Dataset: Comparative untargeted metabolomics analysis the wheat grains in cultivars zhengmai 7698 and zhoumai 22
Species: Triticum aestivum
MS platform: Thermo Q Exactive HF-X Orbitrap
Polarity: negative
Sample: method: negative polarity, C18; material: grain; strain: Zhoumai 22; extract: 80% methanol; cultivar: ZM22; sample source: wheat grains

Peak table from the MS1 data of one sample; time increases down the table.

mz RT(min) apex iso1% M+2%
672.470 11.35 1.3e6 - -
362.941 11.36 7.8e6 19 13
294.953 11.36 5.9e6 - -
1002.752 11.36 2.8e6 59 -
854.831 11.36 1.9e6 - -
133.923 11.36 1.5e6 - -
1037.482 11.36 1.5e6 - -
114.933 11.36 1.4e6 - -
976.738 11.37 6.5e6 70 27
786.844 11.37 3.4e6 - -
117.928 11.37 3.3e6 - -
159.978 11.37 2.1e6 - -
969.494 11.37 1.8e6 52 -
226.966 11.38 6.3e6 12 16
901.507 11.38 5.7e6 51 18
718.857 11.38 5.1e6 - -
113.925 11.38 2.4e6 - -
754.504 11.38 1.5e6 45 -
711.499 11.38 1.5e6 - -
742.585 11.38 1.4e6 49 -
650.869 11.39 8.0e6 13 6
839.553 11.39 1.6e6 41 -
377.268 11.40 2.2e6 23 -
309.280 11.41 8.9e6 21 -
987.628 11.41 1.8e6 61 -
666.641 11.42 2.1e6 - -
712.647 11.42 2.0e6 - -
439.238 11.42 1.7e6 25 -
443.353 11.42 1.6e6 34 -
628.874 11.42 1.5e6 - -
848.815 11.43 2.0e6 22 -
780.827 11.44 3.3e6 20 -
712.840 11.45 6.0e6 16 -
560.886 11.45 1.8e6 - -
694.636 11.45 1.6e6 - -
174.948 11.46 2.0e6 - -
379.922 11.48 2.5e6 40 -
174.944 11.48 1.8e6 - -
492.899 11.49 2.7e6 - -
577.868 11.49 2.1e6 - -
174.911 11.49 1.5e6 - -
910.785 11.49 1.4e6 - -
174.946 11.51 2.2e6 - -
693.451 11.51 1.5e6 - -
690.845 11.51 1.3e6 - -
774.810 11.52 5.6e6 17 11
599.321 11.52 4.8e6 29 -
695.467 11.53 5.4e6 43 -
742.540 11.53 3.5e6 41 -
842.797 11.53 2.8e6 - -
868.467 11.53 2.2e6 - -
304.906 11.53 2.2e6 - -
512.869 11.53 1.4e6 - -
424.912 11.54 3.5e6 - -
904.768 11.54 2.3e6 - -
554.870 11.57 3.1e6 - -
622.857 11.57 2.2e6 27 25
144.923 11.59 2.6e6 - -
612.835 11.59 1.4e6 - -
736.493 11.60 8.0e6 41 -
745.503 11.60 6.4e6 50 -
304.930 11.60 1.5e6 - -
173.926 11.61 5.7e6 - -
760.559 11.62 5.7e6 - -
836.780 11.62 4.1e6 21 16
743.488 11.62 3.1e6 - -
414.890 11.62 1.9e6 - -
174.911 11.62 1.8e6 - -
616.840 11.62 1.7e6 - -
966.739 11.62 1.7e6 - -
769.504 11.62 1.6e6 - -
768.793 11.63 8.0e6 - -
715.557 11.63 6.1e6 25 -
486.882 11.63 3.2e6 27 -
669.820 11.63 1.6e6 - -
702.808 11.63 1.4e6 - -
734.799 11.63 1.4e6 - -
174.946 11.64 3.8e6 - -
441.892 11.64 3.7e6 - -
750.530 11.64 1.6e6 46 32
635.827 11.64 1.4e6 - -
703.814 11.64 1.4e6 - -
761.562 11.65 2.8e6 27 -
898.751 11.65 2.5e6 - -
175.000 11.67 2.5e6 - -
574.839 11.67 2.3e6 - -
174.970 11.67 1.3e6 - -
511.304 11.68 8.7e6 25 6
174.976 11.68 1.7e6 - -
174.935 11.70 1.8e6 - -
174.973 11.70 1.5e6 - -
830.763 11.71 4.3e6 - -
548.853 11.71 1.4e6 - -
571.851 11.72 3.5e6 48 -
174.913 11.72 2.6e6 - -
606.818 11.72 1.7e6 - -
636.809 11.72 1.3e6 - -
174.962 11.72 5.4e6 - -
174.947 11.72 5.3e6 - -
174.967 11.72 3.9e6 - -
